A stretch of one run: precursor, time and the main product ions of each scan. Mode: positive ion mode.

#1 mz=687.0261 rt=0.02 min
# major (>15%)
622.0280,623.0302,602.0234
# minor (<15%)
131.0043,298.9494,679.9948,677.9924,619.9473,542.0254,404.8730

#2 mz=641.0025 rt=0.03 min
# major (>15%)
602.0243,539.9954,394.0105,382.9642
# minor (<15%)
603.0331,386.9666,273.9206,605.1283,544.1939,475.0898

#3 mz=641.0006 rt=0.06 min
# major (>15%)
602.0262,622.0283,610.7667,492.8345,539.9976,582.0188,340.0026,246.0070,251.0345,125.9989

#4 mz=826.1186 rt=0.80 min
# major (>15%)
622.0289,188.0709
# minor (<15%)
623.0323,205.0972,189.0732,146.0602,540.0093,624.0319

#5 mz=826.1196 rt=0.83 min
# major (>15%)
622.0287,188.0706
# minor (<15%)
623.0321,205.0970,189.0734,540.0021,146.0598,624.0329,159.0917

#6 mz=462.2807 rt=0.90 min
# major (>15%)
184.1328,188.0711,279.1567,225.1199,146.0627,138.1298
# minor (<15%)
331.1848,84.0824,243.1314,185.1358

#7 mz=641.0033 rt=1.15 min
# major (>15%)
602.0228,270.9785,474.9800,129.1023,320.9633,334.9974,422.9893,563.1646,266.9972,417.7368

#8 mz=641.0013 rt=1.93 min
# major (>15%)
602.0221,603.0258,273.0047,229.1138,272.0387,445.0663,303.1345,259.1008,177.9955,341.0067

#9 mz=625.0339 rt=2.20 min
# major (>15%)
622.0282,623.0309
# minor (<15%)
540.0059,477.9882,558.0139,393.9704,475.9931,455.9892,541.0089,331.9543

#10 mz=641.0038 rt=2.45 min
# major (>15%)
602.0232,322.0810,582.0190,455.9361,211.0248,285.9868,442.1868,155.1170,543.5333,498.1043

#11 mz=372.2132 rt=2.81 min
# major (>15%)
112.1123,211.1799,98.0978,273.1447
# minor (<15%)
113.1165,215.1366,370.2282,111.0686,110.0752,176.0689

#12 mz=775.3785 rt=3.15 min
# major (>15%)
186.1234,214.1185,327.2003,169.0970
# minor (<15%)
301.1172,412.1454,644.0143,215.1350,153.0587,339.9642

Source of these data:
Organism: Mus musculus
Mass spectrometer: impact
Run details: material: caecum tissue; method: C18 RP-UHPLC, Bruker Maxis Impact, positive ESI; health: healthy; extract: methanol-water (1:1)
Project: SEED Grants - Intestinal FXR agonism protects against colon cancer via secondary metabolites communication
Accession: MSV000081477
